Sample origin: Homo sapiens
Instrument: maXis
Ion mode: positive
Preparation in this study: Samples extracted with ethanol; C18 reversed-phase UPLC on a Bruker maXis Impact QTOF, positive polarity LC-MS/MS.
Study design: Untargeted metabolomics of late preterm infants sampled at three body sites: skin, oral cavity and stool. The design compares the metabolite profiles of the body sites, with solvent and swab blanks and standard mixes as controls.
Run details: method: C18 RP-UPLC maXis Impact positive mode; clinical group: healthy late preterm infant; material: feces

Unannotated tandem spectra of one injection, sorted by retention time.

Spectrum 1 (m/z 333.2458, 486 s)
333.247, 25.46
150.064, 11.27
149.062, 100.00
106.038, 3.92
105.034, 23.66

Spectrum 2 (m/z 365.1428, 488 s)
365.143, 100.00
339.226, 6.39
338.215, 3.64
337.210, 10.18
321.218, 2.78
319.199, 5.54
309.285, 3.36
243.106, 6.30
163.079, 3.12
105.038, 4.74

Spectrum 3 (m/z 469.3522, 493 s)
466.542, 2.27
206.103, 2.15
205.101, 10.13
189.077, 12.83
188.074, 100.00
170.063, 4.20
160.097, 5.02
159.094, 35.55
146.062, 17.52
144.081, 3.20
132.083, 4.80
130.068, 4.50

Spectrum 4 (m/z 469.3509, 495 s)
205.101, 12.07
189.077, 13.85
188.074, 100.00
170.065, 3.29
160.097, 6.87
159.095, 38.55
146.063, 16.43
144.081, 4.20
132.083, 6.69
130.067, 5.44

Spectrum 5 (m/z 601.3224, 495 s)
601.323, 100.00
546.262, 4.48
545.260, 14.44
528.252, 4.97
527.248, 13.95
501.266, 4.73
500.260, 2.84
499.252, 9.99
471.186, 10.13
443.187, 2.68
316.105, 4.10
315.102, 29.76
259.039, 14.26
179.070, 7.37

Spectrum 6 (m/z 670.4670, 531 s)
670.466, 100.00
667.476, 2.11
621.419, 3.24
563.385, 2.05
505.339, 2.38
447.298, 4.40
389.255, 5.24
233.175, 2.16
175.135, 2.51
157.111, 2.05
117.091, 3.00

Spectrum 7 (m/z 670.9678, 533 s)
670.968, 100.00
669.457, 44.01
668.630, 5.26
389.251, 5.84

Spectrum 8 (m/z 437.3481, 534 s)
437.348, 100.00
419.328, 2.43
287.243, 5.82
173.135, 2.93
147.124, 2.80
135.116, 3.61
123.118, 2.83
95.087, 2.52

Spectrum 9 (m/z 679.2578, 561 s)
367.151, 2.28
366.145, 22.90
365.140, 100.00
338.113, 8.07
337.108, 48.63
185.078, 6.07
184.075, 31.27

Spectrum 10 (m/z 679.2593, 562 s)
367.142, 3.30
366.144, 23.06
365.140, 100.00
338.111, 9.22
337.109, 51.76
337.061, 2.34
185.075, 2.66
184.075, 26.00

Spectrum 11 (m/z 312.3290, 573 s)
312.329, 9.67
149.061, 100.00
105.035, 41.48

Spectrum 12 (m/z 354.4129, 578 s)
354.413, 100.00
352.366, 5.50
352.224, 3.67
71.086, 3.21

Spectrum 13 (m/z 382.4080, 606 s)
382.407, 100.00
338.355, 4.01
328.324, 23.49
310.312, 13.60
247.252, 4.36
161.136, 4.36
158.156, 4.92
144.140, 10.71
133.103, 4.21
130.121, 5.94
100.073, 4.92

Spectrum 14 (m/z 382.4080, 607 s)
382.407, 100.00
328.323, 8.33
310.318, 5.79
298.307, 2.93
177.129, 9.77
158.154, 4.41
149.061, 5.33
144.139, 4.55
130.123, 18.03
121.061, 3.03
95.085, 4.66

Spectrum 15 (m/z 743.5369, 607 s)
679.460, 82.42
621.422, 100.00
554.377, 72.51
525.354, 69.38
505.340, 88.72
496.833, 61.91
496.343, 64.40
447.296, 97.31
438.289, 68.90
409.271, 84.47
389.253, 63.96
380.246, 81.98
233.177, 64.40
175.134, 76.37

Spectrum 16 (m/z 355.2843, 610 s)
355.284, 100.00
353.225, 5.40

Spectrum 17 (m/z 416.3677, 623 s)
416.368, 21.08
205.122, 2.31
192.112, 2.89
191.108, 19.24
177.091, 3.92
152.082, 15.50
151.076, 100.00
150.069, 23.13
122.074, 2.52

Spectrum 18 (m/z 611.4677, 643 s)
611.470, 100.00
609.504, 2.06
609.437, 2.80
608.424, 6.90
333.232, 2.06
332.231, 13.81
331.227, 47.56
317.214, 2.20
137.111, 1.75
117.960, 1.82
115.076, 1.84
108.086, 2.08

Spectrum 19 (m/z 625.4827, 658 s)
625.484, 3.44
623.035, 25.95
622.032, 100.00
558.018, 3.39
541.012, 2.16
540.009, 11.13
477.991, 4.98
475.996, 2.74
455.989, 2.86
393.974, 2.01
345.243, 2.14

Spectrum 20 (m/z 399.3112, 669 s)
399.311, 100.00
397.425, 6.58
396.423, 15.04
161.132, 2.86
116.969, 2.97

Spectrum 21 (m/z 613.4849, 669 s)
613.482, 100.00
611.356, 2.99
610.344, 3.14
333.229, 3.35
332.230, 12.05
331.227, 45.24

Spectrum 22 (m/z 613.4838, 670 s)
613.484, 100.00
610.342, 4.95
332.233, 12.73
331.227, 48.27

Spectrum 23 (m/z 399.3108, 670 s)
399.311, 100.00
397.419, 10.53
396.420, 21.55
115.965, 4.39
105.035, 3.78

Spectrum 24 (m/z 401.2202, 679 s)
399.311, 31.05
354.180, 18.49
353.682, 45.95
353.184, 41.24
352.682, 100.00
344.669, 14.47
278.083, 7.95
271.111, 12.41
266.098, 13.82
264.107, 21.98
248.073, 11.73
246.092, 12.27
191.144, 11.77
147.116, 14.39

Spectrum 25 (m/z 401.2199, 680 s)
399.311, 64.06
354.182, 15.86
353.679, 50.93
353.182, 63.72
352.680, 100.00
344.668, 15.66
328.040, 17.15
271.109, 20.03
266.098, 14.09
264.103, 33.67
248.074, 29.93
208.041, 17.35
191.144, 14.22
147.117, 19.70

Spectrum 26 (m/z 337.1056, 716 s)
337.106, 100.00
335.181, 21.45
